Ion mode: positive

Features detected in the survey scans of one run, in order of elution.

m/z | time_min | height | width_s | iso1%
154.970 | 14.22 | 8.1e0 | 4 | -
476.403 | 14.22 | 6.1e0 | 3 | -
728.430 | 14.23 | 1.3e1 | 8 | -
663.399 | 14.23 | 7.1e0 | 2 | -
188.981 | 14.23 | 7.1e0 | 4 | -
549.380 | 14.24 | 4.9e1 | 7 | -
443.300 | 14.24 | 1.6e1 | 5 | -
286.890 | 14.24 | 1.2e1 | 9 | -
124.968 | 14.24 | 7.1e0 | 5 | -
582.557 | 14.24 | 7.1e0 | 4 | -
711.406 | 14.25 | 4.6e1 | 5 | 57
284.899 | 14.25 | 2.4e1 | 6 | -
138.976 | 14.25 | 8.3e0 | 5 | -
142.994 | 14.26 | 1.9e1 | 4 | -
158.966 | 14.26 | 1.2e1 | 5 | -
861.402 | 14.26 | 1.2e1 | 5 | -
146.980 | 14.27 | 7.0e0 | 4 | -
241.879 | 14.27 | 2.0e1 | 5 | -
895.348 | 14.27 | 1.7e1 | 4 | -
422.357 | 14.27 | 9.1e0 | 3 | -
178.984 | 14.27 | 5.1e0 | 5 | -
102.040 | 14.28 | 5.1e0 | 4 | -
243.877 | 14.29 | 5.3e1 | 10 | -
594.544 | 14.29 | 1.1e1 | 5 | -
101.969 | 14.29 | 8.4e0 | 7 | -
256.905 | 14.30 | 1.5e1 | 5 | -
102.513 | 14.30 | 5.1e0 | 4 | -
182.959 | 14.31 | 3.3e1 | 7 | -
284.903 | 14.31 | 2.7e1 | 3 | -
566.539 | 14.31 | 1.3e1 | 7 | -
156.991 | 14.32 | 1.2e1 | 4 | -
453.747 | 14.32 | 6.1e0 | 5 | -
171.145 | 14.32 | 5.3e0 | 6 | -
182.192 | 14.32 | 6.1e0 | 5 | -
154.966 | 14.32 | 6.1e0 | 3 | -
617.380 | 14.33 | 3.8e1 | 5 | -
600.370 | 14.33 | 2.9e1 | 4 | -
245.878 | 14.33 | 2.4e1 | 8 | -
100.015 | 14.33 | 2.0e1 | 13 | -
383.235 | 14.33 | 1.5e1 | 5 | -
100.962 | 14.33 | 9.8e0 | 3 | -
273.152 | 14.33 | 9.1e0 | 3 | -
417.233 | 14.33 | 6.1e0 | 6 | -
263.230 | 14.34 | 2.2e1 | 4 | -
113.967 | 14.34 | 1.8e1 | 7 | -
715.133 | 14.34 | 7.1e0 | 4 | -
141.987 | 14.35 | 4.1e1 | 5 | -
117.964 | 14.35 | 1.4e1 | 10 | -
552.514 | 14.35 | 1.4e1 | 5 | -
540.516 | 14.35 | 8.1e0 | 6 | -
610.575 | 14.36 | 1.0e1 | 4 | -
576.537 | 14.36 | 5.1e0 | 4 | -
291.874 | 14.37 | 1.0e1 | 6 | -
185.984 | 14.37 | 6.1e0 | 4 | -
140.997 | 14.38 | 5.0e1 | 20 | -
443.312 | 14.38 | 2.5e1 | 6 | -
245.874 | 14.38 | 2.5e1 | 8 | -
141.984 | 14.38 | 5.4e1 | 6 | -
422.352 | 14.38 | 1.8e1 | 6 | -
114.020 | 14.38 | 1.3e1 | 9 | -
284.898 | 14.39 | 3.2e1 | 7 | -
115.970 | 14.39 | 3.0e1 | 14 | -
311.234 | 14.39 | 1.3e1 | 3 | -
154.962 | 14.39 | 5.1e0 | 5 | -
241.877 | 14.40 | 2.0e1 | 7 | -
243.879 | 14.41 | 4.9e1 | 5 | -
356.268 | 14.41 | 7.1e0 | 3 | -
100.967 | 14.42 | 1.0e1 | 4 | -
524.495 | 14.42 | 9.1e0 | 4 | -
111.127 | 14.42 | 6.1e0 | 3 | -
608.561 | 14.43 | 1.3e1 | 9 | -
636.598 | 14.43 | 1.2e1 | 4 | -
506.449 | 14.43 | 8.7e0 | 4 | -
125.976 | 14.43 | 8.1e0 | 4 | -
128.951 | 14.43 | 5.6e0 | 4 | -
456.419 | 14.43 | 5.1e0 | 4 | -
895.336 | 14.43 | 2.5e1 | 8 | -
355.269 | 14.43 | 2.3e1 | 5 | -
101.075 | 14.43 | 1.8e1 | 10 | -
117.966 | 14.43 | 1.3e1 | 6 | -
291.883 | 14.43 | 9.5e0 | 6 | -
526.501 | 14.43 | 9.1e0 | 3 | -
478.408 | 14.43 | 6.1e0 | 5 | -
146.983 | 14.43 | 6.0e0 | 6 | -
223.984 | 14.44 | 2.1e1 | 3 | -
286.896 | 14.44 | 1.5e1 | 5 | -
492.428 | 14.44 | 1.1e1 | 4 | -
408.345 | 14.44 | 7.1e0 | 3 | -
622.558 | 14.45 | 9.1e0 | 6 | -
896.358 | 14.46 | 1.3e1 | 7 | -
634.560 | 14.46 | 1.2e1 | 4 | -
102.096 | 14.46 | 6.1e0 | 3 | -
839.415 | 14.48 | 3.8e1 | 6 | -
138.981 | 14.48 | 1.3e1 | 5 | -
100.963 | 14.48 | 1.1e1 | 5 | -
149.022 | 14.49 | 1.2e1 | 12 | -
482.451 | 14.49 | 1.0e1 | 4 | -
633.387 | 14.49 | 7.1e0 | 6 | -
165.992 | 14.49 | 1.8e1 | 6 | -
492.418 | 14.49 | 1.4e1 | 4 | -
101.015 | 14.50 | 1.2e1 | 4 | -
270.091 | 14.51 | 2.3e1 | 4 | -
100.017 | 14.51 | 2.2e1 | 4 | -
602.511 | 14.51 | 8.1e0 | 3 | -
110.976 | 14.51 | 6.1e0 | 4 | -
241.881 | 14.52 | 1.9e1 | 2 | -
501.300 | 14.52 | 1.3e1 | 4 | -
286.886 | 14.52 | 1.2e1 | 3 | -
861.392 | 14.53 | 2.0e1 | 15 | -
102.512 | 14.53 | 6.1e0 | 4 | -
525.481 | 14.53 | 6.1e0 | 5 | -
311.243 | 14.54 | 3.1e1 | 4 | -
113.968 | 14.54 | 1.2e1 | 5 | -
270.588 | 14.54 | 6.1e0 | 6 | -
466.238 | 14.54 | 2.5e1 | 6 | -
114.023 | 14.54 | 1.1e1 | 6 | -
448.216 | 14.55 | 2.3e1 | 5 | -
632.562 | 14.55 | 1.1e1 | 3 | -
145.957 | 14.56 | 2.8e1 | 7 | -
223.985 | 14.56 | 2.3e1 | 4 | -
606.548 | 14.56 | 1.7e1 | 6 | -
367.172 | 14.56 | 1.7e1 | 2 | -
579.548 | 14.56 | 9.1e0 | 4 | -
140.998 | 14.57 | 5.0e1 | 2 | -
566.531 | 14.57 | 1.6e1 | 6 | -
117.966 | 14.57 | 1.4e1 | 3 | -
290.595 | 14.57 | 1.3e1 | 4 | -
519.451 | 14.57 | 6.9e0 | 5 | -
443.319 | 14.58 | 1.0e1 | 5 | -
518.429 | 14.58 | 1.0e1 | 3 | -
125.974 | 14.58 | 9.1e0 | 4 | -
540.516 | 14.58 | 8.1e0 | 5 | -
355.262 | 14.59 | 8.2e0 | 2 | -
458.309 | 14.59 | 8.1e0 | 4 | -
378.332 | 14.59 | 7.1e0 | 4 | -
466.227 | 14.60 | 2.4e1 | 3 | -
622.577 | 14.60 | 1.3e1 | 7 | -
520.457 | 14.60 | 1.3e1 | 3 | -
576.507 | 14.60 | 1.2e1 | 3 | -
156.988 | 14.60 | 1.2e1 | 3 | -
560.457 | 14.60 | 6.1e0 | 5 | -
698.616 | 14.60 | 5.1e0 | 4 | -
111.523 | 14.61 | 5.3e1 | 4 | -
508.458 | 14.61 | 1.5e1 | 3 | -
512.493 | 14.61 | 8.1e0 | 4 | -
286.898 | 14.62 | 1.5e1 | 6 | -
101.513 | 14.62 | 1.4e1 | 19 | -
898.332 | 14.62 | 1.2e1 | 4 | -
633.557 | 14.62 | 8.4e0 | 6 | -
140.994 | 14.63 | 3.9e1 | 5 | -
861.388 | 14.63 | 2.3e1 | 4 | -
144.984 | 14.63 | 1.7e1 | 4 | -
604.534 | 14.63 | 1.7e1 | 4 | -
856.442 | 14.63 | 1.4e1 | 5 | -
841.426 | 14.63 | 1.0e1 | 3 | -
664.603 | 14.63 | 8.1e0 | 5 | -
562.480 | 14.64 | 1.3e1 | 6 | -
182.193 | 14.64 | 1.1e1 | 4 | -
696.598 | 14.64 | 5.1e0 | 6 | -
578.525 | 14.65 | 1.2e1 | 6 | -
544.457 | 14.65 | 1.0e1 | 4 | -
500.486 | 14.65 | 6.1e0 | 3 | -
456.430 | 14.65 | 5.1e0 | 5 | -
311.246 | 14.65 | 3.4e1 | 8 | -
117.964 | 14.65 | 1.9e1 | 4 | -
141.957 | 14.65 | 1.8e1 | 4 | -
862.414 | 14.66 | 1.8e1 | 3 | -
101.971 | 14.66 | 7.1e0 | 5 | -
604.526 | 14.67 | 1.2e1 | 2 | -
487.337 | 14.67 | 7.1e0 | 4 | -
618.554 | 14.68 | 1.5e1 | 8 | -
927.143 | 14.68 | 7.1e0 | 5 | 86
313.261 | 14.69 | 2.3e1 | 5 | -
594.554 | 14.69 | 2.0e1 | 5 | -
508.455 | 14.69 | 1.8e1 | 5 | -
165.992 | 14.69 | 1.8e1 | 7 | -
660.583 | 14.69 | 1.2e1 | 3 | -
637.254 | 14.70 | 5.4e1 | 2 | -
156.984 | 14.70 | 1.3e1 | 5 | -
413.263 | 14.71 | 2.3e1 | 6 | -
602.520 | 14.71 | 1.6e1 | 7 | -
615.502 | 14.71 | 7.1e0 | 4 | -
731.371 | 14.71 | 2.8e1 | 6 | -
494.440 | 14.71 | 2.1e1 | 6 | -
897.337 | 14.71 | 1.5e1 | 6 | -
558.453 | 14.71 | 9.6e0 | 4 | -
608.562 | 14.72 | 1.7e1 | 6 | -
484.466 | 14.73 | 9.1e0 | 4 | -
165.990 | 14.74 | 2.4e1 | 4 | -
507.235 | 14.74 | 2.3e1 | 5 | -
538.503 | 14.74 | 2.2e1 | 7 | -
610.580 | 14.74 | 1.7e1 | 3 | -
142.995 | 14.75 | 2.4e1 | 6 | -
635.574 | 14.75 | 1.1e1 | 5 | -
631.556 | 14.75 | 9.1e0 | 6 | -
141.985 | 14.76 | 5.1e1 | 8 | -
634.562 | 14.76 | 1.9e1 | 6 | -
506.219 | 14.76 | 1.7e1 | 5 | -
548.480 | 14.76 | 1.4e1 | 6 | -
312.250 | 14.76 | 1.2e1 | 6 | -
